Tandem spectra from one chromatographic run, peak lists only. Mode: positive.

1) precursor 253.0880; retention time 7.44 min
59.0630: 41
88.9376: 3
114.9517: 4
116.9683: 78
134.9786: 6
152.9908: 3
195.0353: 100
253.0901: 13

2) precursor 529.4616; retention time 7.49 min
59.0912: 4
159.1335: 7
161.0898: 3
195.0344: 11
217.0166: 43
219.1668: 4
325.0736: 10
335.1119: 34
512.4780: 49
529.4570: 100

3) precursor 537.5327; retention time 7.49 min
59.0632: 29
195.0320: 4
342.0077: 9
435.1649: 7
504.1161: 4
520.2227: 4
537.5317: 100

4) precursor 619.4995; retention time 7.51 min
59.0630: 100
227.1931: 33
284.2610: 95
311.2566: 26
339.2961: 41
340.9866: 54
531.4883: 17
545.4870: 34
559.3421: 70
578.1900: 71

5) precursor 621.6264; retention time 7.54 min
59.0648: 24
161.0961: 11
195.0297: 11
203.1068: 14
204.1052: 10
473.3964: 11
474.3988: 34
530.4562: 60
541.4534: 8
621.6210: 100

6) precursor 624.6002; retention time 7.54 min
59.0610: 23
326.2938: 11
337.2599: 20
588.5149: 15
589.4979: 8
589.5190: 29
589.5596: 8
607.4986: 16
607.5570: 12
624.5966: 100

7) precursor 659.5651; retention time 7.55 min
294.2300: 6
311.2353: 16
312.2404: 24
313.2740: 100
314.2772: 95
385.2707: 16
386.2753: 21
624.4224: 8
624.5049: 52
642.5158: 54

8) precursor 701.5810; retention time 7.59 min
59.0636: 29
195.0365: 2
538.4995: 1
581.5640: 2
616.4920: 7
639.4837: 5
689.4929: 6
689.5166: 12
701.5840: 100

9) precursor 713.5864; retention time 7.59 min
59.0648: 10
195.0390: 2
217.0166: 4
653.4421: 7
713.5844: 100

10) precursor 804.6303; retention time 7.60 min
184.0717: 8
195.0351: 2
359.2529: 1
385.2791: 3
413.3079: 1
420.3326: 1
663.5707: 3
744.4472: 2
761.5327: 1
804.6265: 100

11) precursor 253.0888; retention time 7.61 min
59.0632: 40
88.9383: 4
114.9523: 3
116.9682: 81
134.9788: 7
152.9930: 2
195.0359: 100
253.0893: 15

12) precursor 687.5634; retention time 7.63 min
195.0350: 56
337.2907: 18
340.2858: 21
341.2899: 33
342.3154: 19
388.2690: 22
652.5566: 16
669.5223: 15
670.5398: 44
687.5706: 100

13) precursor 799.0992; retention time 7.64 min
184.0715: 64
217.0155: 44
411.0391: 35
411.0556: 45
605.0667: 31
626.5768: 17
787.6593: 66
788.6674: 100
790.6381: 36
799.1000: 26

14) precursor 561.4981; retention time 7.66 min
59.0632: 82
561.4943: 100

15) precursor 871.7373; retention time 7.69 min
184.0727: 16
813.6798: 100
871.7318: 14

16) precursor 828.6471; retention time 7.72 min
184.0733: 7
186.0774: 1
630.6148: 2
648.6234: 15
666.6356: 33
768.5193: 6
769.4761: 1
785.5424: 3
810.6398: 2
828.6586: 100

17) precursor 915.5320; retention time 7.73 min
59.0623: 4
195.0349: 12
253.0874: 40
721.4993: 100
851.5529: 2
857.4764: 5
857.4972: 2
915.5236: 12

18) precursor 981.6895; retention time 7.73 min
184.0726: 12
641.5118: 3
787.5980: 4
787.6640: 100
921.6074: 2
981.6861: 21

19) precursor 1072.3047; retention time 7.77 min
281.0516: 3
299.0544: 2
341.0147: 3
355.0678: 14
371.0991: 13
429.0848: 8
445.1185: 7
503.1043: 5
1037.2729: 7
1072.2972: 100

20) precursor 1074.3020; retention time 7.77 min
355.0710: 9
357.0669: 4
371.1002: 11
372.1000: 4
373.0967: 4
429.0861: 5
431.0829: 3
445.1207: 5
1039.2640: 14
1074.3003: 100

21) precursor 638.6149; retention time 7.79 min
337.2734: 10
338.2759: 21
339.2840: 27
340.2919: 20
341.2949: 14
602.5198: 4
603.5228: 100
621.5327: 18

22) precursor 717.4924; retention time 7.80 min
195.0349: 19
319.1921: 53
321.2065: 13
337.2114: 21
345.2130: 7
375.2185: 12
628.2621: 3
657.4523: 10
657.4915: 54
717.4996: 100

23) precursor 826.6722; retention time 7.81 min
184.0727: 11
252.2662: 1
264.2705: 4
616.6007: 3
628.5973: 9
630.6111: 1
646.6099: 9
664.6221: 1
808.6599: 26
826.6625: 100

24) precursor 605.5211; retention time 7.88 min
59.0635: 16
217.0176: 66
217.1085: 2
411.0450: 52
513.3875: 3
541.4700: 3
569.4508: 19
573.5100: 3
605.5202: 100

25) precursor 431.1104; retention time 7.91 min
116.9668: 19
134.9780: 7
195.0350: 73
237.0835: 100
329.9645: 2
431.1087: 4

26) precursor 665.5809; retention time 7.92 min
59.0633: 25
364.3030: 5
366.3044: 9
497.2801: 9
553.3347: 5
630.5366: 12
647.6154: 8
648.5409: 19
648.5736: 5
665.5750: 100

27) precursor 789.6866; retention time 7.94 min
59.0611: 1
184.0739: 24
185.0732: 2
195.0379: 1
429.3740: 1
491.3792: 2
492.3706: 1
600.4931: 2
600.5153: 1
789.6765: 100

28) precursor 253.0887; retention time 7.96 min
59.0627: 40
88.9369: 3
114.9537: 3
116.9680: 73
134.9786: 7
152.9879: 3
195.0353: 100
253.0906: 11

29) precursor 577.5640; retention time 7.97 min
59.0635: 20
165.0906: 11
205.1259: 5
307.2963: 24
429.3701: 100
430.3839: 39
445.3654: 55
488.4209: 18
488.4507: 7
560.3207: 6

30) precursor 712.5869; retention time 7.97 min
339.2846: 40
339.3007: 9
365.2926: 15
413.2964: 21
439.3410: 79
453.3588: 19
467.3681: 100
523.4639: 61
537.4734: 9
695.5612: 42

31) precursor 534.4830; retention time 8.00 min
107.0506: 16
149.0615: 37
163.1145: 11
167.0714: 22
397.0511: 26
405.3334: 82
427.0938: 18
461.3742: 9
461.3976: 100
517.4657: 36

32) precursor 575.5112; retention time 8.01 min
59.0611: 6
59.0718: 4
335.1279: 10
432.9441: 9
575.5191: 100

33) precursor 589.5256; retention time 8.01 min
59.0631: 22
201.0418: 22
219.0512: 4
283.2627: 4
314.2721: 9
315.2787: 27
316.2768: 9
395.0677: 47
554.4996: 43
589.5267: 100

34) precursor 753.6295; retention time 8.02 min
313.2741: 4
321.2096: 17
339.2189: 5
339.2884: 5
377.2362: 5
577.5216: 5
633.4757: 46
691.4298: 7
693.4954: 100
753.6343: 52

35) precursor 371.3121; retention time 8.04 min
59.0634: 11
116.9680: 47
159.0149: 4
184.8570: 4
195.0354: 100
232.9807: 4
268.9513: 6
310.9990: 15
329.0066: 29
353.0460: 6

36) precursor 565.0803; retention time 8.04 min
116.9679: 3
195.0351: 23
268.9457: 3
310.9934: 5
329.0043: 14
353.0371: 3
371.0527: 100
547.4760: 2
565.0803: 9

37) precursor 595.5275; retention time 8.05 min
239.2358: 10
264.2678: 29
265.2707: 23
313.2725: 55
339.2872: 61
370.3553: 11
401.1907: 20
577.5161: 100
577.5701: 78
595.5245: 58

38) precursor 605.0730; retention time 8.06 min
217.0170: 100
411.0434: 78
605.0731: 10

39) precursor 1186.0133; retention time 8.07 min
548.4672: 3
565.4915: 3
591.4940: 34
591.5724: 5
617.5082: 100
638.5648: 6
643.5325: 3
644.5445: 6
991.7207: 8
1186.0256: 14

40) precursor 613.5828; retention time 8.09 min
313.2727: 19
314.2753: 21
339.2877: 21
340.2917: 21
577.5165: 3
578.5194: 100
596.5298: 6

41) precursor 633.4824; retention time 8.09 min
633.1359: 16
633.4005: 2
633.4792: 100
633.5550: 16

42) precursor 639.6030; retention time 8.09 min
265.2527: 2
339.2884: 66
340.2923: 72
603.5313: 3
604.5344: 100
622.5444: 11

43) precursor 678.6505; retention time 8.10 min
59.0616: 12
643.6221: 7
661.4899: 5
661.6515: 2
678.6456: 100

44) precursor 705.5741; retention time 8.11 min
59.0621: 10
59.0732: 2
195.0333: 4
217.0127: 3
626.9666: 1
628.9949: 2
645.5148: 2
645.5399: 2
687.5422: 2
705.5707: 100

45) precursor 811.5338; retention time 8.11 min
184.0733: 22
217.0169: 49
617.1760: 29
617.5065: 100
631.6404: 8
670.6149: 22
749.4913: 8
751.5083: 8
793.6520: 8
811.5415: 69

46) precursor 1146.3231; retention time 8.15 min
281.0509: 3
355.0690: 12
371.1015: 12
429.0859: 11
445.1179: 10
503.1045: 4
519.1430: 2
835.6700: 3
1111.2842: 10
1146.3193: 100

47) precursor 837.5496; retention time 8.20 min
217.0176: 4
643.5242: 19
654.6123: 48
778.6054: 100
837.5494: 7

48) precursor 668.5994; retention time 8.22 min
113.0599: 3
282.2724: 3
321.2728: 3
337.2854: 6
633.5443: 9
633.6140: 6
649.6400: 3
650.6274: 12
650.6542: 8
668.5895: 100

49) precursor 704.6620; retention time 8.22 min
59.0616: 9
184.0764: 19
195.0342: 2
505.3649: 12
510.5320: 8
589.5436: 13
644.4220: 22
644.4883: 13
687.4779: 14
704.6547: 100

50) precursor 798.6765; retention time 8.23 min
217.0154: 3
264.2663: 23
282.2804: 4
411.0457: 5
600.6074: 10
605.0652: 4
618.6116: 45
636.6218: 7
780.6648: 100
798.6730: 50

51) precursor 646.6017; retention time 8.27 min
116.1080: 10
262.2501: 40
264.2683: 23
280.2609: 8
339.2871: 4
610.5626: 4
610.5987: 12
628.5988: 100
629.5391: 8
646.5968: 33

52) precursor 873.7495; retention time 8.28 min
184.0725: 19
688.6301: 11
813.5233: 2
815.5932: 2
815.6995: 100

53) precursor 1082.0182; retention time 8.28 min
419.3506: 15
420.3548: 24
421.3584: 18
475.4125: 29
476.4174: 58
477.4202: 48
548.5025: 39
549.5057: 99
550.5084: 100
551.5123: 38

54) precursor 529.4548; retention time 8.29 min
161.0992: 4
165.0573: 2
219.1740: 10
233.1915: 3
235.1669: 10
259.1703: 4
417.3458: 5
487.4426: 12
487.4626: 4
529.4619: 100

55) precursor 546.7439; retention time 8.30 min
57.0768: 7
217.1522: 6
219.0978: 6
220.1113: 8
261.1522: 13
276.1693: 52
293.1674: 5
487.4600: 5
529.3641: 10
529.4611: 100

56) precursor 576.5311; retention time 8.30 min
382.3278: 8
559.3737: 3
576.5347: 100

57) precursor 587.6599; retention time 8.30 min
552.4856: 100

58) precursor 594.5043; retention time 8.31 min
161.0958: 27
203.1056: 31
217.1568: 8
259.1691: 8
310.3123: 42
311.3117: 23
473.3943: 30
529.4578: 100
545.4461: 15
577.5981: 10

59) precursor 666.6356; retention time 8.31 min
264.2679: 3
282.2785: 4
300.2889: 3
337.2744: 20
369.3354: 30
630.6298: 5
631.5590: 32
648.6266: 32
649.5596: 4
666.6342: 100

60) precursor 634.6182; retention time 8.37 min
250.2528: 21
262.2525: 16
264.2671: 8
268.2625: 3
280.2634: 3
554.4600: 3
598.5895: 10
616.6008: 100
617.6226: 10
634.6114: 33

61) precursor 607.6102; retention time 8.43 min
59.0630: 21
217.0173: 8
253.0871: 2
371.0569: 3
413.2675: 12
495.2612: 4
530.4699: 5
547.4678: 5
590.6014: 4
607.6083: 100

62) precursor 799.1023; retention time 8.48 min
217.0174: 52
393.0331: 3
411.0460: 100
587.0763: 2
605.0723: 34
799.1002: 22

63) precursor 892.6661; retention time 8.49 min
146.9836: 13
184.0710: 22
323.0911: 10
362.2983: 10
599.4415: 13
709.6011: 100
833.5967: 60
845.6720: 47
875.6972: 48

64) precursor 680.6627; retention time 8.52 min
59.0627: 17
381.2965: 2
439.1990: 1
495.2669: 4
551.3292: 5
604.6024: 5
607.3907: 6
662.6451: 3
663.4518: 20
680.6650: 100

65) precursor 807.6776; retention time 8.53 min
59.0628: 8
184.0731: 1
645.5380: 19
701.5026: 2
726.3823: 1
747.4943: 1
747.5327: 4
747.5845: 4
805.0786: 1
807.6785: 100

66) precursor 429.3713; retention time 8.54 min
116.9651: 26
163.1094: 18
165.0902: 33
177.0871: 12
193.0183: 19
195.0354: 94
249.0003: 15
346.9530: 13
371.0522: 100
383.3287: 18

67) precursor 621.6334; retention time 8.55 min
59.0635: 100
538.2560: 56

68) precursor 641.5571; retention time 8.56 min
195.0341: 5
339.2885: 25
340.2913: 24
341.3047: 23
342.3079: 25
371.0526: 5
565.0798: 3
605.5459: 4
606.5519: 100
624.5631: 7

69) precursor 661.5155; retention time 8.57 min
195.0298: 2
661.5132: 100

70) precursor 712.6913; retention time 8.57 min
59.0626: 10
157.0908: 3
195.0313: 6
369.3425: 5
430.3711: 8
439.3478: 7
654.5805: 5
677.5714: 5
677.6650: 3
712.6923: 100

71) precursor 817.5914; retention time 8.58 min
116.9656: 4
184.0716: 13
195.0351: 100
196.0418: 4
676.6408: 14
713.2918: 3
759.5872: 35
817.5866: 24

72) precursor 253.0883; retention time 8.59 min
59.0627: 39
88.9377: 3
116.9677: 76
134.9781: 7
152.9868: 3
195.0351: 100
253.0890: 15

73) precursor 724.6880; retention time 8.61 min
59.0627: 12
369.3664: 9
370.3506: 12
371.3592: 18
664.5543: 10
689.5557: 8
689.6752: 8
706.6686: 13
707.5504: 17
724.6835: 100

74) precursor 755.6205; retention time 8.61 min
59.0620: 12
195.0356: 17
217.0201: 7
481.4113: 16
482.3884: 16
575.5060: 34
635.5234: 10
673.5715: 100
695.5370: 12
738.5635: 10

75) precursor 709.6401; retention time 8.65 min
59.0625: 43
60.0690: 2
465.2212: 2
515.2361: 2
579.5249: 2
633.6382: 2
651.6164: 3
674.7058: 3
692.5070: 3
709.6365: 100

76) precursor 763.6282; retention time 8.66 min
59.0629: 13
283.0524: 8
284.0475: 7
285.0499: 7
344.0201: 5
418.0332: 6
506.1138: 6
507.0962: 14
508.1016: 10
763.6229: 100

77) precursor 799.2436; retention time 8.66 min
59.0625: 9
217.0170: 56
393.0327: 3
411.0447: 100
587.0590: 3
605.0725: 30
799.2432: 96

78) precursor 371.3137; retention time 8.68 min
59.0630: 24
116.9688: 49
129.0550: 8
195.0358: 100
232.9792: 5
268.9517: 11
293.0025: 7
311.0033: 15
329.0060: 34
353.0441: 7

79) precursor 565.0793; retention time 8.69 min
116.9682: 2
195.0358: 24
268.9537: 3
310.9948: 7
329.0072: 16
353.0430: 3
371.0534: 100
565.0823: 13

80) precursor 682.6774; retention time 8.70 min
59.0628: 14
553.3381: 3
606.6132: 2
609.3929: 4
624.6021: 1
624.6221: 4
647.6514: 2
664.6548: 1
665.4602: 13
682.6808: 100

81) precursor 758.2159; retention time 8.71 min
221.0841: 3
281.0512: 13
295.1001: 1
299.0596: 3
341.0149: 5
355.0673: 4
415.0334: 4
429.0871: 8
503.1050: 12
758.2133: 100

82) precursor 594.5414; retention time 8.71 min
263.2340: 4
295.2597: 8
297.2766: 100
321.2784: 50
323.2930: 5
338.3363: 7
577.1979: 6
577.5710: 20
577.6185: 6
594.5398: 75

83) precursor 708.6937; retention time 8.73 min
59.0639: 15
59.0804: 3
386.3411: 4
650.6393: 3
673.6208: 1
691.4686: 10
691.6440: 16
691.6758: 13
706.4185: 13
708.6863: 100

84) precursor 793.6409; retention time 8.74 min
59.0631: 3
195.0364: 1
493.3859: 5
494.3770: 3
599.5082: 5
608.5744: 4
652.5208: 1
691.6286: 1
758.5871: 3
793.6434: 100

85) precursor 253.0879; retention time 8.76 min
59.0631: 42
88.9376: 4
114.9522: 2
116.9684: 76
134.9784: 6
152.9892: 4
195.0357: 100
253.0868: 14

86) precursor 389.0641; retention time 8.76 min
116.9679: 28
134.9774: 4
195.0357: 100
329.0137: 2
371.0547: 21
389.0652: 6

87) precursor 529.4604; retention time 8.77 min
59.0641: 4
161.0899: 9
165.0520: 6
217.0192: 7
217.1627: 4
219.1701: 7
235.1669: 10
335.1196: 39
487.4573: 13
529.4613: 100

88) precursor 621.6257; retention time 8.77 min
59.0630: 24
321.2820: 64
322.2849: 45
322.3005: 8
323.2935: 49
324.2988: 74
337.3622: 8
604.5121: 26
604.6163: 18
621.6290: 100

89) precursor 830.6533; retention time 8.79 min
195.0347: 14
689.6406: 85
830.6556: 100

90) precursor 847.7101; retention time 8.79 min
59.0625: 4
184.0757: 1
195.0351: 4
565.4171: 1
662.6104: 13
743.4450: 2
789.6041: 3
829.6605: 1
830.6623: 3
847.7043: 100

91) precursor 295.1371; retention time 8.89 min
116.9681: 45
134.9797: 4
152.9915: 2
195.0354: 76
237.0833: 100
295.1367: 2

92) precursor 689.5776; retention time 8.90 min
59.0634: 18
171.1199: 2
195.0353: 2
259.0715: 1
495.2758: 1
654.4706: 3
689.5814: 100

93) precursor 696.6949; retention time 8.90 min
59.0627: 16
293.2084: 4
311.2238: 4
369.3501: 25
581.5382: 14
638.6475: 2
661.6296: 3
679.5734: 4
679.6422: 2
696.6927: 100

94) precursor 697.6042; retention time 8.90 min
59.0626: 35
60.0636: 4
312.2256: 7
369.3505: 18
370.3494: 25
582.5425: 5
582.5597: 5
639.6448: 4
680.5863: 12
697.6042: 100

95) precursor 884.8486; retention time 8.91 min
210.1821: 9
227.2100: 8
547.5161: 100
573.4839: 10
585.4500: 10
587.4579: 30
599.4991: 20
601.5075: 11
867.7051: 25
884.8496: 55

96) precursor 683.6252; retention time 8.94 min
59.0636: 12
265.2565: 8
383.3137: 14
384.3110: 23
409.3311: 17
410.3310: 20
578.5125: 45
623.5745: 10
647.6259: 9
665.6613: 100

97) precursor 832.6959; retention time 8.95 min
533.4065: 6
559.4360: 8
575.5015: 11
577.5004: 7
770.5722: 10
772.5961: 8
772.6319: 9
797.6646: 6
815.6773: 11
832.7031: 100

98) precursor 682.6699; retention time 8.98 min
282.2767: 5
300.2861: 6
383.3108: 22
409.3294: 21
577.5089: 14
647.5884: 4
664.6525: 37
665.4481: 9
672.6194: 12
682.6640: 100

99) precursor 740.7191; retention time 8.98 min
59.0630: 7
467.3687: 3
467.3766: 3
467.4096: 3
551.5092: 4
682.6193: 5
682.6566: 5
696.6074: 8
723.4198: 7
740.7134: 100

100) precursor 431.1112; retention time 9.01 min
116.9679: 23
134.9792: 3
195.0355: 74
237.0846: 100
387.0244: 3
431.1133: 5

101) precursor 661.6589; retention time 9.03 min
59.0635: 76
195.0337: 14
273.1696: 17
360.3551: 7
383.3372: 40
429.3728: 100
445.3662: 65
603.6036: 8
626.6164: 95
631.5156: 26

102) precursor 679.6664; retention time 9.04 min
59.0640: 66
109.1016: 3
661.6658: 8
662.5755: 15
662.6173: 8
662.6384: 12
662.6745: 77
679.6727: 100

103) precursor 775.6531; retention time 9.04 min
59.0629: 100
165.0954: 20
195.0270: 8
195.0371: 27
429.3559: 47
576.5016: 64
576.5129: 28
715.4245: 26
715.4609: 66

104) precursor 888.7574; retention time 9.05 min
571.4736: 5
573.4850: 18
575.5012: 12
591.4919: 4
597.4885: 12
599.5015: 10
601.5128: 5
853.7205: 100
871.7315: 6
888.7523: 63

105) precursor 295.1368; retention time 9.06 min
114.9531: 3
116.9682: 54
134.9782: 8
195.0350: 87
237.0820: 100
295.1364: 6

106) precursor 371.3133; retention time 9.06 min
59.0629: 20
116.9687: 45
184.8535: 5
195.0346: 100
268.9473: 9
289.0055: 6
310.9916: 22
329.0063: 34
353.0387: 11
371.3146: 11

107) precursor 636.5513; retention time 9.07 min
59.0623: 35
161.0940: 71
203.1068: 26
217.1595: 29
276.1701: 35
473.4078: 100
529.4562: 94
545.4462: 56
601.5229: 32
619.6481: 30

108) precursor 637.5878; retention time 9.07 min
59.0625: 20
161.0910: 7
259.1779: 7
474.4075: 12
530.4565: 31
619.6391: 24
620.5370: 10
620.6021: 14
620.6488: 15
637.5876: 100

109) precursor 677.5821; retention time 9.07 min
59.0620: 29
195.0508: 22
361.2663: 18
579.5156: 23
579.5394: 29
617.1731: 35
617.5618: 55
659.6413: 24
660.5921: 33
677.5766: 100

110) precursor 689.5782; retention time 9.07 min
59.0644: 10
195.0370: 6
370.3657: 13
495.2407: 3
511.3815: 8
629.2740: 6
689.5812: 100

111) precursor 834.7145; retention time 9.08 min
355.0677: 100
357.0649: 70
515.4067: 58
537.4540: 70
547.4701: 67
561.4552: 98
577.5132: 85
589.4830: 61
799.6620: 76
817.6900: 76

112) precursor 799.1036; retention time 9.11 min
217.0168: 55
393.0339: 3
411.0454: 100
587.0624: 2
605.0708: 31
799.1011: 18

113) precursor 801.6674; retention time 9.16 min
59.0632: 8
184.0695: 3
195.0360: 7
217.0148: 1
411.0441: 1
413.0428: 3
429.3812: 3
607.0732: 8
697.6415: 3
801.6741: 100

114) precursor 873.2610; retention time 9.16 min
59.0634: 8
855.7084: 18
873.2610: 100

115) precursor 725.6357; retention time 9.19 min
59.0626: 43
195.0363: 1
267.2598: 2
335.1301: 2
531.2678: 1
643.6445: 3
725.6273: 100

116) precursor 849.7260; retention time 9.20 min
59.0622: 6
550.4542: 7
562.4607: 5
754.3851: 12
767.5948: 4
771.4844: 6
789.5524: 4
789.6178: 6
832.7104: 16
849.7156: 100

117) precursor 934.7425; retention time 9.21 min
573.4835: 8
575.5052: 8
599.4944: 12
623.4940: 5
639.5059: 5
661.4784: 11
899.7689: 10
917.7034: 12
917.7303: 14
934.7388: 100

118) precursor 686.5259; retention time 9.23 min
161.0958: 35
203.1059: 41
370.3486: 9
412.3513: 14
473.3992: 45
474.3895: 8
529.4647: 100
531.4732: 20
545.4580: 28
553.5160: 9

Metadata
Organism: Mus musculus
Sample: method: positive ion mode; genotype: db/db diabetic; health: diabetic; material: Plasma
Title: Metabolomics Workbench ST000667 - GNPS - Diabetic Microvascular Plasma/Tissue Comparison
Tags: Metabolomics Workbench, ST000667, MS analysis
